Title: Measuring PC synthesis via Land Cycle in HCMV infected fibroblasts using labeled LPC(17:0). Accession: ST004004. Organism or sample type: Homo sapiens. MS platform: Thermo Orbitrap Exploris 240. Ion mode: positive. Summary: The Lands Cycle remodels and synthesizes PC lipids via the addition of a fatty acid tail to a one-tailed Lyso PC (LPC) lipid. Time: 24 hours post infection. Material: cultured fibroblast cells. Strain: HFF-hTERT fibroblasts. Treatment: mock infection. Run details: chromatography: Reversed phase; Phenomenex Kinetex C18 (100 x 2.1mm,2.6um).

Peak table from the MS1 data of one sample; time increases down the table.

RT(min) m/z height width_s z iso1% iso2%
12.78 691.579 1.5e5 6 1 53 -
12.78 925.762 1.5e5 7 1 79 -
12.78 1562.404 1.1e5 4 1 105 72
12.78 1065.883 7.5e4 4 1 59 -
12.78 810.791 6.8e4 4 - - -
12.78 816.758 6.3e4 9 1 65 -
12.79 670.650 9.5e5 4 1 52 13
12.79 1981.839 1.3e5 3 1 60 -
12.79 1319.128 8.2e4 18 - - -
12.79 726.712 7.2e4 4 1 63 -
12.81 866.817 2.2e5 10 1 63 25
12.81 1349.281 1.4e5 4 1 112 59
12.82 1354.237 2.9e5 4 1 91 43
12.82 951.912 9.7e4 13 1 48 -
12.83 769.608 7.9e4 6 - - -
12.84 766.744 5.0e5 5 1 53 -
12.84 1375.297 1.5e5 4 1 108 73
12.84 753.731 1.1e5 5 - - -
12.85 1380.252 3.4e5 4 1 95 47
12.85 738.712 3.1e5 4 1 49 -
12.85 717.595 2.1e5 6 1 52 18
12.85 942.848 2.0e5 11 1 64 -
12.85 752.728 1.3e5 6 - - -
12.85 786.600 8.1e4 10 1 50 -
12.86 1014.942 8.2e5 8 1 70 27
12.86 980.863 2.7e5 13 1 69 -
12.86 920.901 1.5e5 6 1 63 -
12.86 1026.942 1.1e5 9 1 77 -
12.86 1064.957 9.9e4 8 - - -
12.86 841.762 8.5e4 5 - - -
12.86 905.757 8.2e4 35 - - -
12.87 976.924 2.7e5 12 - - -
12.87 935.803 2.7e5 9 1 66 24
12.87 836.806 1.8e5 4 1 57 -
12.87 734.681 1.5e5 4 1 48 -
12.87 739.637 8.3e4 4 1 56 -
12.88 892.833 3.8e5 8 1 64 23
12.88 818.775 1.1e5 4 1 79 36
12.88 842.772 9.3e4 4 1 67 -
12.89 777.652 2.5e5 4 1 60 17
12.90 772.697 5.0e5 4 1 59 16
12.90 856.791 3.7e5 4 1 71 20
12.90 977.930 1.7e5 8 1 43 -
12.90 1065.961 6.9e4 9 - - -
12.92 689.621 1.1e5 7 1 59 -
12.92 968.864 9.1e4 10 1 75 -
12.93 946.916 1.3e5 6 1 79 -
12.94 862.822 1.6e5 6 1 54 17
12.94 867.778 7.0e4 6 1 64 -
12.96 918.849 2.2e5 9 1 73 -
12.96 1002.942 1.5e5 9 1 77 22
12.96 743.610 6.6e4 6 1 55 -
12.97 722.681 7.4e5 5 1 53 14
12.97 806.775 7.1e5 6 1 63 20
12.97 727.637 5.3e5 6 1 55 18
12.97 792.760 1.2e5 6 1 57 -
12.97 764.728 1.0e5 5 1 48 -
13.02 885.788 3.9e5 4 1 56 23
13.02 950.911 2.9e5 5 1 62 23
13.02 922.880 1.5e5 5 1 68 -
13.02 798.712 1.1e5 5 1 55 -
13.02 936.894 9.3e4 8 1 75 -
13.03 956.864 5.3e5 9 1 80 -
13.03 1040.958 3.7e5 8 1 76 -
13.03 882.806 1.1e5 4 1 69 -
13.03 818.869 7.9e4 6 - - -
13.03 1029.961 7.6e4 8 - - -
13.03 1429.240 6.8e4 8 - - -
13.05 961.819 1.2e5 9 1 80 -
13.06 976.926 2.9e5 6 - - -
13.06 983.883 2.6e5 13 - - -
13.06 944.864 1.9e5 9 1 44 -
13.06 1345.146 1.5e5 20 1 77 87
13.06 1028.957 1.1e5 6 - - -
13.06 949.899 1.1e5 6 - - -
13.06 1042.965 1.1e5 8 - - -
13.06 1067.978 1.0e5 9 - - -
13.06 978.938 8.5e4 13 - - -
13.06 1430.244 7.5e4 8 1 140 -
13.07 794.775 1.9e5 5 1 67 17
13.07 715.636 1.6e5 6 1 64 -
13.07 710.681 1.4e5 5 1 57 -
13.09 977.930 1.7e5 6 - - -
13.10 911.804 3.9e5 6 1 62 20
13.10 818.775 2.3e5 5 1 65 -
13.10 948.895 1.6e5 7 - - -
13.10 790.744 1.5e5 4 1 53 14
13.10 769.626 1.2e5 4 1 54 -
13.10 804.760 6.9e4 4 - - -
13.11 753.652 8.4e5 4 1 57 19
13.11 369.352 3.8e5 6 - - -
13.11 1066.973 1.1e5 11 - - -
13.14 268.300 1.4e5 4 1 23 -
13.14 691.637 9.4e4 4 1 40 -
13.17 932.864 8.3e5 7 1 67 27
13.17 1016.958 6.5e5 7 1 72 28
13.17 1002.943 1.6e5 6 1 64 -
13.19 937.819 2.1e5 7 1 70 23
13.20 922.916 6.4e4 4 1 85 -
13.21 844.790 8.5e4 6 1 63 -
13.22 774.712 4.8e5 6 1 54 15
13.22 858.806 4.1e5 6 1 61 22
13.22 779.668 2.6e5 6 1 52 16
13.22 801.724 6.4e4 4 - - -
13.24 747.759 9.0e4 5 1 50 -
13.25 958.879 5.5e5 10 1 63 -
13.25 1042.974 3.1e5 10 1 75 30
13.25 703.637 2.5e5 4 1 56 11
13.25 782.775 2.1e5 4 1 67 14
13.25 848.879 1.4e5 5 1 52 -
13.25 963.835 1.2e5 9 - - -
13.25 698.682 6.6e4 4 1 71 -
13.26 1078.952 1.1e5 4 1 102 -
13.28 994.858 1.6e5 6 1 78 -
13.28 864.838 9.8e4 6 1 83 -
13.28 948.932 9.8e4 6 1 74 -
13.28 894.825 9.4e4 4 1 78 -
13.28 964.838 8.4e4 8 - - -
13.28 1008.895 7.2e4 9 1 78 -
13.28 1004.959 6.4e4 6 1 84 -
13.29 794.775 2.0e5 4 1 68 25
13.29 745.626 1.1e5 4 1 44 -
13.29 978.919 7.9e4 4 1 70 -
13.29 869.793 6.3e4 4 - - -
13.30 724.697 1.0e6 4 1 58 15
13.30 369.352 7.8e5 5 1 29 4
13.30 766.744 1.3e5 4 1 66 -
13.31 846.806 9.9e4 6 1 62 -
13.31 767.668 6.3e4 5 1 57 63
13.32 946.881 1.6e5 8 1 53 -
13.32 1373.177 1.3e5 19 1 90 92
13.32 762.713 1.1e5 5 1 59 -
13.32 800.728 9.2e4 5 1 61 -
13.32 1457.271 8.2e4 6 1 66 -
13.32 884.822 7.5e4 5 1 67 -
13.32 1054.797 6.7e4 4 2 116 -
13.34 1068.990 1.2e5 10 - - -
13.34 1030.973 8.4e4 9 1 60 -
13.36 920.840 1.3e5 6 1 65 28
13.36 1004.935 8.9e4 5 1 81 -
13.37 985.898 2.2e5 12 - - -
13.37 970.856 1.3e5 5 1 65 -
13.38 1069.993 1.0e5 9 1 50 -
13.38 1054.951 8.9e4 5 1 60 -
13.40 973.900 7.3e4 9 - - -
13.41 908.864 8.0e5 5 1 63 21
13.41 750.713 6.8e5 6 1 58 20
13.41 834.806 6.1e5 6 1 64 23
13.41 755.668 4.9e5 6 1 60 17
13.41 820.791 1.3e5 6 1 52 -
13.42 992.958 6.5e5 6 1 73 28
13.42 913.819 2.4e5 5 1 54 28
13.42 978.942 1.3e5 6 1 74 39
13.42 996.874 1.0e5 6 1 66 35
13.42 950.911 7.7e4 5 1 56 -
13.42 792.759 7.0e4 6 1 71 -
13.44 1080.968 7.4e4 6 1 69 -
13.45 972.897 1.2e5 9 - - -
13.45 826.744 1.2e5 4 1 75 -
13.45 910.837 8.2e4 4 1 86 -
13.45 1010.910 7.7e4 10 1 69 -
13.45 1459.284 7.4e4 15 1 86 -
13.46 934.880 4.2e5 8 1 74 26
13.46 1018.974 3.5e5 6 1 75 27
13.46 939.835 1.2e5 6 1 68 -
13.47 946.856 6.5e4 6 1 68 -
13.52 822.806 1.3e5 4 1 65 -
13.52 738.713 1.2e5 5 1 58 -
13.52 743.668 1.1e5 5 1 67 -
13.53 1030.976 1.1e5 5 1 90 -
13.55 960.895 8.5e5 6 1 64 26
13.55 781.683 7.0e5 5 1 60 20
13.55 1044.989 5.8e5 5 1 71 26
13.55 846.806 2.1e5 5 1 67 -
13.55 965.851 2.0e5 6 1 74 27
13.55 818.775 1.4e5 4 1 56 -
13.55 803.739 1.2e5 4 1 60 -
13.55 797.657 1.0e5 5 1 62 -
13.55 1002.942 6.7e4 6 1 61 -
13.61 986.910 4.9e5 8 1 79 -
13.62 1071.005 3.3e5 6 1 67 29
13.62 991.866 1.1e5 6 1 73 33
13.62 1402.212 8.9e4 18 - - -
13.62 1056.990 7.7e4 5 1 67 -
13.62 764.729 7.2e4 8 - - -
13.64 797.772 1.1e5 5 1 53 -
13.64 792.817 9.4e4 4 - - -
13.64 896.843 7.8e4 4 1 84 -
13.65 876.911 2.5e5 4 1 54 13
13.65 775.790 1.5e5 4 1 39 -
13.65 948.897 1.0e5 4 1 75 -
13.65 802.744 8.5e4 5 - - -
13.65 972.873 8.0e4 11 1 78 -
13.65 886.837 7.4e4 4 1 63 -
13.69 922.858 3.7e5 5 1 67 24
13.69 1006.952 2.4e5 6 1 78 32
13.69 927.814 1.3e5 6 1 64 25
13.71 810.806 1.4e5 4 1 50 -
13.71 731.668 1.4e5 4 1 39 -
13.75 1492.378 2.6e5 3 1 96 66
